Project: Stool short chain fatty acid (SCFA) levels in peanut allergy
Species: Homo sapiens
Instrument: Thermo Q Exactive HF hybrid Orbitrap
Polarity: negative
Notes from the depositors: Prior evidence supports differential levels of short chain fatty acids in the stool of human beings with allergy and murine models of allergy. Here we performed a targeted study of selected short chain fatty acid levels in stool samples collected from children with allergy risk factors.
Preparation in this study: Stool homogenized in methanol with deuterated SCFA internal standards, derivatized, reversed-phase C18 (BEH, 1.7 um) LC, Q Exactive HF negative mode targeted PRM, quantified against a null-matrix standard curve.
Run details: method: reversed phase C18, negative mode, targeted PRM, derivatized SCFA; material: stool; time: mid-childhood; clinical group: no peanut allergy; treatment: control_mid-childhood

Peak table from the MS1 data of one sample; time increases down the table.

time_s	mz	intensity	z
433	264.929	4.9e3	-
433	477.064	2.2e4	-
433	180.041	2.1e4	-
433	225.002	5.1e3	-
433	174.001	8.2e3	-
433	439.057	6.8e3	-
433	426.067	5.8e3	-
433	401.045	5.4e3	-
433	202.960	4.9e3	-
434	439.066	8.8e3	-
434	431.059	5.9e3	-
434	467.036	5.6e3	-
434	486.012	4.7e3	-
434	455.082	2.4e4	-
434	342.086	1.4e4	-
434	471.047	1.0e4	-
434	445.054	9.3e3	-
434	180.812	6.2e3	-
434	181.016	6.0e3	-
434	399.048	1.4e4	-
434	283.947	5.1e3	-
434	478.068	4.7e3	-
434	259.909	4.7e3	-
435	255.124	7.0e3	-
435	186.939	5.1e3	-
435	230.111	5.1e3	-
435	373.905	4.7e3	-
435	301.918	1.5e4	-
435	237.924	4.9e3	-
435	193.050	6.5e3	-
435	317.089	6.1e3	-
435	168.835	5.9e3	-
435	153.932	5.4e3	-
436	316.875	5.0e3	-
436	291.875	4.9e3	-
436	385.880	4.7e3	-
436	390.875	6.4e3	-
436	175.060	4.7e3	-
436	171.831	6.6e3	-
436	202.918	4.9e3	-
437	409.177	1.8e4	1
437	174.996	1.3e4	-
437	235.990	9.2e3	-
437	181.016	7.8e3	-
437	237.897	7.4e3	-
437	204.902	4.9e3	-
437	200.940	5.1e3	-
437	201.076	5.9e3	-
437	286.912	5.9e3	-
437	396.882	5.1e3	-
438	169.833	1.6e4	-
438	317.892	7.6e3	-
438	295.882	6.0e3	-
438	219.950	5.1e3	-
438	293.126	5.9e3	-
438	464.879	5.5e3	-
438	288.915	4.9e3	-
438	242.875	6.3e3	-
438	259.014	5.8e3	-
438	153.932	5.6e3	-
438	187.061	4.7e3	-
439	439.188	1.8e4	1
439	292.909	1.1e4	-
439	160.914	7.6e3	-
439	269.103	6.3e3	-
439	239.054	5.4e3	-
439	193.932	5.2e3	-
439	387.149	5.2e3	-
439	157.086	4.9e3	-
439	179.980	5.7e3	-
439	331.139	5.2e3	-
440	182.064	1.3e4	-
440	343.894	5.9e3	-
440	217.108	5.3e3	-
440	304.052	5.1e3	-
440	187.014	4.7e3	-
440	199.002	4.7e3	-
440	249.074	1.5e4	-
440	228.994	1.2e4	-
440	210.983	7.1e3	-
440	216.898	5.9e3	-
440	387.115	5.6e3	-
440	314.953	5.1e3	-
440	168.835	4.7e3	-
440	302.055	1.6e4	-
440	362.969	1.5e4	-
440	364.967	1.0e4	-
440	365.889	8.8e3	-
441	209.833	1.3e4	-
441	214.144	1.0e4	-
441	334.066	6.4e3	-
441	311.096	5.9e3	-
441	209.079	5.7e3	-
441	189.870	4.8e3	-
441	264.929	4.8e3	-
441	263.889	4.8e3	-
441	179.046	1.5e4	-
441	384.885	5.6e3	-
441	312.936	4.7e3	-
441	234.934	4.7e3	-
